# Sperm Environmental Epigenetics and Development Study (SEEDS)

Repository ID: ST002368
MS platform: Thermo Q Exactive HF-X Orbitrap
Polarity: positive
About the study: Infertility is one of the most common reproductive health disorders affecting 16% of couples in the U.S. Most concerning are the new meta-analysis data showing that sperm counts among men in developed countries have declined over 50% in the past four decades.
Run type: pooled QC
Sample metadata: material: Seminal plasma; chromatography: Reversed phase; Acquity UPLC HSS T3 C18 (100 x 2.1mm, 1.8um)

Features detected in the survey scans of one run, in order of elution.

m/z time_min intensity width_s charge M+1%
376.1714 4.85 6.6e6 7 - -
497.5073 4.85 5.2e6 4 - -
497.2567 4.85 4.0e6 8 2 71
445.2167 4.87 1.6e7 4 - -
229.1186 4.87 4.9e6 5 - -
268.2144 4.87 3.0e6 25 2 32
612.3069 4.89 1.2e7 5 - -
490.0470 4.89 5.5e6 5 - -
288.1804 4.89 2.5e6 8 - -
498.2340 4.89 1.3e6 8 - -
418.8701 4.91 9.6e5 8 - -
517.4969 4.94 2.4e7 6 - -
517.2459 4.94 2.0e7 4 2 70
163.9767 4.94 1.6e7 108 - -
134.9965 4.94 1.2e7 15 - -
432.2090 4.94 4.2e6 4 - -
689.3261 4.94 3.3e6 6 3 110
655.3182 4.94 2.2e6 6 - -
786.1809 4.94 2.1e6 6 - -
655.4854 4.94 2.0e6 6 - -
786.5816 4.94 1.7e6 4 - -
642.5319 4.96 1.6e7 6 - -
642.7324 4.96 1.4e7 6 - -
85.0284 4.96 9.5e6 6 - -
187.0966 4.96 8.8e6 6 1 11
136.0758 4.96 4.5e6 4 - -
803.1642 4.96 4.2e6 6 - -
247.1673 4.96 2.9e6 7 - -
786.3812 4.96 2.4e6 6 - -
182.0804 4.96 2.0e6 10 - -
144.1020 4.96 1.9e6 8 - -
631.7991 4.98 1.9e6 7 - -
91.0543 4.98 1.2e6 13 - -
157.0837 5.01 1.5e7 6 - -
690.6678 5.01 8.4e6 6 - -
828.6008 5.01 7.6e6 6 - -
690.5010 5.01 7.6e6 4 3 100
828.4001 5.01 6.8e6 4 - -
828.8012 5.01 6.0e6 6 - -
691.0021 5.01 3.8e6 6 - -
